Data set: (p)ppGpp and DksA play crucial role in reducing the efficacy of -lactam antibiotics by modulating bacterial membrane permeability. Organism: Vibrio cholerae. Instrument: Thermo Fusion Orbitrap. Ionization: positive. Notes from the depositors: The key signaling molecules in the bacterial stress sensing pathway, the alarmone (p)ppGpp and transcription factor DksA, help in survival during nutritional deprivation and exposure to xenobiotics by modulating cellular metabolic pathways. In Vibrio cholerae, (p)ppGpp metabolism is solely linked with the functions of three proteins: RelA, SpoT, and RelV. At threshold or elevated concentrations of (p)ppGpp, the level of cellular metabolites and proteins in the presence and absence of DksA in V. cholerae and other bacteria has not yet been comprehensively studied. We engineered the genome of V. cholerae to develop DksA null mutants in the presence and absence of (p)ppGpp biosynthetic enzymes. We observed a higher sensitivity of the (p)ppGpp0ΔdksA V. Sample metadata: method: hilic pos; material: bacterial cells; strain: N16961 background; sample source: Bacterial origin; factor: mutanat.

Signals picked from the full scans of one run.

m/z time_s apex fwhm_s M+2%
318.855 339 1.6e4 16 -
191.121 339 1.5e4 7 -
296.873 339 1.4e4 7 -
408.762 339 1.4e4 12 -
336.827 339 1.3e4 5 -
174.149 339 1.1e4 11 -
213.207 339 1.0e4 37 -
468.718 339 1.0e4 12 -
127.098 339 1.0e4 55 -
224.939 339 9.8e3 12 -
410.759 339 9.1e3 12 -
417.235 339 8.8e3 9 -
183.061 339 8.7e3 41 -
394.785 339 8.5e3 12 -
320.853 339 7.8e3 12 -
136.105 339 6.3e3 59 -
185.021 339 5.1e3 30 -
176.023 339 4.8e3 18 -
262.895 339 4.6e3 11 -
165.051 340 6.3e4 55 -
302.196 340 2.1e4 16 -
316.187 340 1.4e4 7 -
259.227 340 1.2e4 190 -
203.139 340 1.0e4 9 -
130.086 340 8.7e3 27 -
427.378 340 6.3e3 119 -
343.225 340 6.2e3 27 -
199.206 340 6.1e3 78 -
191.104 340 5.5e3 14 -
175.985 342 1.8e4 20 -
166.134 342 1.2e4 9 -
81.045 342 7.9e3 9 -
143.995 342 7.2e3 36 -
213.934 342 6.9e3 43 -
268.104 342 4.3e3 16 -
196.952 344 3.2e4 39 -
217.118 344 2.0e4 20 -
98.975 344 1.9e4 50 -
175.108 344 1.4e4 7 -
167.048 344 1.0e4 48 -
184.046 344 9.8e3 37 -
222.796 344 8.9e3 48 -
921.843 344 8.4e3 9 -
223.144 344 8.2e3 7 -
283.225 344 8.1e3 139 -
169.037 344 8.1e3 30 -
357.240 344 8.1e3 66 -
296.928 344 7.0e3 23 -
289.237 344 6.3e3 57 -
246.841 344 6.0e3 25 -
598.451 344 5.0e3 11 -
409.272 344 5.0e3 23 -
294.929 346 3.0e4 27 -
180.978 346 1.7e4 36 -
104.992 346 1.5e4 23 -
199.039 346 1.3e4 46 -
332.894 346 1.0e4 27 -
220.941 346 9.9e3 34 -
166.052 346 9.3e3 41 -
602.471 346 9.2e3 9 -
222.112 346 9.1e3 39 -
220.902 346 8.8e3 27 -
817.714 346 8.3e3 9 -
302.746 346 8.2e3 82 -
170.129 346 8.1e3 20 -
270.885 346 6.8e3 30 -
309.247 346 6.5e3 32 -
530.535 346 5.7e3 9 -
432.614 346 5.3e3 12 -
116.986 346 5.1e3 16 -
205.086 346 4.9e3 45 -
146.165 347 2.0e4 32 -
236.915 347 2.0e4 18 -
263.070 347 1.9e4 7 -
122.925 347 1.7e4 59 -
142.035 347 1.7e4 53 -
227.223 347 1.5e4 37 -
206.048 347 1.2e4 7 -
316.920 347 1.2e4 12 -
141.005 347 1.2e4 41 -
154.005 347 1.0e4 39 -
124.024 347 9.3e3 55 -
256.166 347 9.1e3 7 -
390.223 347 8.5e3 9 -
302.751 347 6.5e3 14 -
132.150 347 5.8e3 23 -
616.447 347 5.8e3 7 -
329.173 347 5.7e3 23 -
284.295 347 5.1e3 21 -
100.076 347 5.1e3 12 -
437.642 347 4.5e3 11 -
185.128 349 2.6e4 9 -
96.922 349 2.4e4 188 -
120.966 349 2.2e4 34 -
141.102 349 1.1e4 11 -
98.919 349 9.3e3 133 -
202.969 349 8.4e3 25 -
278.952 349 8.1e3 21 -
526.541 349 7.7e3 11 -
264.180 349 7.1e3 7 -
